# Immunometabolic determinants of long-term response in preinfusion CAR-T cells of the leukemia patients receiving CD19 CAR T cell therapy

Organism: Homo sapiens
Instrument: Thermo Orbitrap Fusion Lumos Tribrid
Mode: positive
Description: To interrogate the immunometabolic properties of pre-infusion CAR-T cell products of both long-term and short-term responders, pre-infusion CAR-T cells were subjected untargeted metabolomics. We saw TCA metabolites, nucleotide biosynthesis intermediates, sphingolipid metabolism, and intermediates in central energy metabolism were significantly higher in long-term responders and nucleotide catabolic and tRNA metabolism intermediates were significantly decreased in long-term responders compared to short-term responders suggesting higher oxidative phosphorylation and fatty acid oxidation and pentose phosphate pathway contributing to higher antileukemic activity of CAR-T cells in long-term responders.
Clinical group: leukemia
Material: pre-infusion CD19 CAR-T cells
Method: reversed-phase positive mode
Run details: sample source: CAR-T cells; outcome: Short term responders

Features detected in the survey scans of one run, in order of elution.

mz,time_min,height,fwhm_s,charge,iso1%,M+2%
114.0912,4.61,3.5e5,4,-,-,-
314.1811,4.61,3.4e5,3,-,-,-
624.4442,4.61,3.1e5,3,-,-,-
831.7535,4.61,2.8e5,12,-,-,-
624.5693,4.61,2.3e5,4,-,-,-
538.5307,4.61,2.0e5,3,2,86,-
297.1545,4.61,2.0e5,4,-,-,-
220.1896,4.62,4.2e5,3,-,-,-
538.7818,4.62,3.6e5,3,-,-,-
998.7032,4.62,2.8e5,13,-,-,-
207.9853,4.62,1.9e5,48,-,-,-
624.1933,4.62,1.8e5,12,-,-,-
113.9636,4.63,8.8e5,103,-,-,-
489.6160,4.63,2.5e5,3,3,89,-
249.2434,4.64,1.8e5,13,-,-,-
148.0186,4.65,1.9e5,54,-,-,-
474.2346,4.65,1.7e5,3,3,74,-
209.1383,4.66,1.8e5,3,-,-,-
139.0865,4.66,1.4e5,82,-,-,-
125.9862,4.67,5.1e5,13,-,-,-
136.1031,4.67,2.4e5,3,-,-,-
178.2843,4.67,2.1e5,2,-,-,-
182.1087,4.68,4.5e5,3,-,-,-
709.3680,4.68,3.5e5,3,-,-,-
621.0731,4.68,2.4e5,3,-,-,-
827.4277,4.68,2.2e5,3,-,-,-
331.9890,4.68,1.7e5,25,3,75,-
620.8228,4.68,1.6e5,4,2,106,-
709.5107,4.69,4.4e5,3,-,-,-
168.1469,4.69,2.1e5,3,-,-,-
344.2279,4.70,1.1e6,3,1,14,-
327.2015,4.70,5.8e5,3,-,-,-
113.1072,4.70,5.1e5,9,-,-,-
709.6537,4.70,4.2e5,4,-,-,-
124.0393,4.70,4.0e5,7,-,-,-
827.5950,4.70,3.0e5,4,-,-,-
992.9108,4.70,1.5e5,4,-,-,-
620.9481,4.71,2.6e5,7,-,-,-
227.1756,4.72,6.1e5,7,1,11,-
115.0865,4.73,3.7e5,8,-,-,-
188.0930,4.73,3.5e5,3,-,-,-
141.0910,4.73,2.1e5,19,-,-,-
176.0135,4.74,1.7e5,66,-,-,-
157.0859,4.74,1.5e5,22,-,-,-
130.0079,4.75,5.1e5,9,-,-,-
358.2073,4.75,3.3e5,3,-,-,-
246.1701,4.78,1.9e5,3,-,-,-
150.0914,4.78,4.9e5,20,-,-,-
141.0658,4.79,4.2e5,17,-,-,-
372.1865,4.80,2.3e5,3,-,-,-
365.0162,4.82,1.6e5,3,-,-,-
388.2542,4.83,1.1e6,3,1,20,-
124.0393,4.83,4.1e5,11,-,-,-
127.0866,4.83,3.4e5,14,-,-,-
343.0343,4.83,3.3e5,3,-,-,-
371.2276,4.83,3.3e5,3,1,27,-
360.0609,4.83,2.6e5,3,-,-,-
143.9968,4.83,1.8e5,133,-,-,-
125.9862,4.84,5.1e5,21,-,-,-
113.1073,4.84,4.7e5,7,-,-,-
174.1488,4.84,4.7e5,5,1,8,-
124.0869,4.86,1.7e5,10,-,-,-
125.0363,4.87,5.2e5,5,-,-,-
402.2335,4.88,2.8e5,3,1,21,-
113.1072,4.92,4.4e5,2,-,-,-
130.0079,4.92,4.1e5,4,-,-,-
114.0913,4.93,3.0e5,19,-,-,-
124.0757,4.93,2.8e5,8,-,-,-
416.2128,4.93,2.1e5,3,-,-,-
415.2539,4.93,2.0e5,3,-,-,-
432.2804,4.94,1.0e6,3,1,27,-
340.2595,4.94,1.8e5,3,-,-,-
125.0363,4.95,4.6e5,4,-,-,-
180.0657,4.95,1.5e5,3,-,-,-
220.1333,4.96,1.9e5,4,-,-,-
204.1230,4.98,1.5e5,10,-,-,-
125.0363,4.98,4.5e5,2,-,-,-
125.0597,4.98,2.6e5,6,-,-,-
722.6893,4.98,1.6e5,3,3,97,-
446.2597,4.99,2.8e5,3,-,-,-
137.0708,4.99,1.5e5,95,-,-,-
126.0549,5.00,3.2e5,88,-,-,-
130.0498,5.00,2.1e5,137,-,-,-
141.0658,5.01,3.7e5,87,-,-,-
125.0363,5.02,4.6e5,9,1,6,-
140.0817,5.02,1.6e5,7,-,-,-
149.0234,5.03,1.9e5,19,-,-,-
476.3066,5.04,8.4e5,3,1,25,-
460.2390,5.05,1.5e5,3,-,-,-
113.1073,5.06,4.6e5,10,-,-,-
124.0393,5.06,3.7e5,92,-,-,-
490.2859,5.08,2.3e5,3,-,-,-
186.1490,5.09,1.5e5,6,-,-,-
520.3328,5.12,8.5e5,3,1,25,-
504.2652,5.14,2.8e5,3,-,-,-
950.1620,5.14,1.4e5,3,3,110,-
736.3912,5.15,2.3e5,3,2,54,-
261.1428,5.16,6.5e5,3,1,14,-
216.1958,5.16,3.8e5,4,1,13,-
183.1017,5.16,3.0e5,8,-,-,-
534.3121,5.17,1.8e5,3,1,32,-
202.2165,5.19,3.3e5,4,-,-,-
453.3438,5.19,2.6e5,3,-,-,-
240.1807,5.20,1.2e6,3,1,10,-
564.3592,5.20,7.1e5,3,1,29,-
125.0363,5.20,4.3e5,117,-,-,-
223.1541,5.20,2.6e5,3,-,-,-
116.1069,5.22,3.0e5,10,-,-,-
290.1600,5.22,2.4e5,4,-,-,-
548.2915,5.22,2.2e5,3,-,-,-
295.1154,5.22,1.8e5,4,-,-,-
906.3709,5.22,1.4e5,2,-,-,-
712.0079,5.23,4.4e5,3,-,-,-
766.9314,5.23,3.9e5,2,-,-,-
712.0795,5.23,3.8e5,3,-,-,-
830.5906,5.23,3.5e5,3,-,-,-
767.0854,5.23,3.4e5,2,-,-,-
830.5080,5.23,3.3e5,3,-,-,-
123.1168,5.23,3.1e5,6,-,-,-
766.6230,5.23,2.9e5,3,-,-,-
711.8645,5.23,2.4e5,3,-,-,-
905.8245,5.23,2.4e5,3,-,-,-
711.9367,5.23,2.4e5,3,-,-,-
906.0986,5.23,2.3e5,3,-,-,-
766.5459,5.23,2.1e5,4,-,-,-
830.8408,5.23,2.0e5,4,-,-,-
996.5068,5.23,1.9e5,3,-,-,-
830.3408,5.23,1.9e5,4,3,174,-
767.0085,5.23,1.7e5,3,-,-,-
996.3072,5.23,1.6e5,3,2,63,-
766.7774,5.24,4.0e5,4,-,-,-
1224.5244,5.24,3.1e5,2,-,-,-
830.4245,5.24,3.0e5,5,3,99,-
712.1515,5.24,2.9e5,3,-,-,-
766.6993,5.24,2.9e5,4,-,-,-
905.9160,5.24,2.3e5,3,-,-,-
996.6064,5.24,2.1e5,5,-,-,-
906.2795,5.24,1.9e5,3,-,-,-
1107.1172,5.24,1.9e5,4,-,-,-
1245.5078,5.24,1.6e5,3,-,-,-
906.1889,5.24,1.4e5,4,-,-,-
779.4283,5.25,1.1e6,4,-,-,-
857.3700,5.25,1.1e6,4,-,-,-
857.4703,5.25,1.1e6,4,-,-,-
779.3369,5.25,8.8e5,4,-,-,-
857.5706,5.25,8.6e5,4,-,-,-
952.8553,5.25,7.2e5,3,-,-,-
1071.5849,5.25,6.4e5,3,-,-,-
769.2426,5.25,6.3e5,3,-,-,-
714.4764,5.25,6.3e5,4,3,202,-
769.1518,5.25,5.7e5,4,-,-,-
714.9774,5.25,5.7e5,4,-,-,-
1071.3339,5.25,5.4e5,5,2,88,-
952.2986,5.25,5.3e5,5,3,145,-
705.3071,5.25,5.0e5,4,-,-,-
779.9742,5.25,4.7e5,3,-,-,-
779.2459,5.25,4.2e5,2,-,-,-
659.8254,5.25,3.8e5,3,-,-,-
1071.2077,5.25,3.7e5,4,2,166,-
659.7486,5.25,3.2e5,4,-,-,-
857.8708,5.25,2.9e5,3,-,-,-
857.0694,5.25,2.8e5,5,1,35,-
766.8551,5.25,2.7e5,4,-,-,-
939.8502,5.25,2.5e5,3,-,-,-
953.1905,5.25,2.0e5,3,-,-,-
659.9798,5.25,1.9e5,5,-,-,-
1428.2745,5.25,1.9e5,4,-,-,-
659.5940,5.25,1.8e5,4,-,-,-
1428.6104,5.25,1.6e5,3,-,-,-
939.7377,5.25,1.5e5,5,3,149,-
714.5599,5.26,9.8e5,3,3,72,-
779.7925,5.26,9.7e5,4,-,-,-
952.5213,5.26,9.2e5,3,-,-,-
857.2700,5.26,8.6e5,4,2,64,-
952.4100,5.26,7.9e5,4,3,110,-
1071.4602,5.26,7.9e5,3,-,-,-
779.8837,5.26,7.2e5,3,-,-,-
857.1695,5.26,6.2e5,4,2,143,-
846.1664,5.26,4.9e5,3,-,-,-
769.3338,5.26,4.5e5,4,-,-,-
846.0661,5.26,4.3e5,3,-,-,-
769.0606,5.26,4.2e5,3,-,-,-
715.0608,5.26,4.2e5,4,-,-,-
769.4252,5.26,4.1e5,3,-,-,-
705.1397,5.26,3.4e5,6,-,-,-
845.9652,5.26,2.9e5,4,-,-,-
906.0077,5.26,2.8e5,4,-,-,-
712.2227,5.26,2.7e5,4,-,-,-
769.5166,5.26,2.7e5,2,-,-,-
1224.3797,5.26,2.5e5,3,-,-,-
714.3922,5.26,2.3e5,5,-,-,-
1071.0834,5.26,2.2e5,5,1,77,-
1224.2377,5.26,2.2e5,5,-,-,-
768.8784,5.26,1.8e5,3,-,-,-
857.9710,5.26,1.7e5,4,-,-,-
660.0570,5.26,1.6e5,2,-,-,-
1106.8956,5.26,1.6e5,6,3,118,-
608.3856,5.27,5.2e5,3,1,29,-
705.0562,5.27,4.7e5,3,-,-,-
659.6713,5.27,3.8e5,3,-,-,-
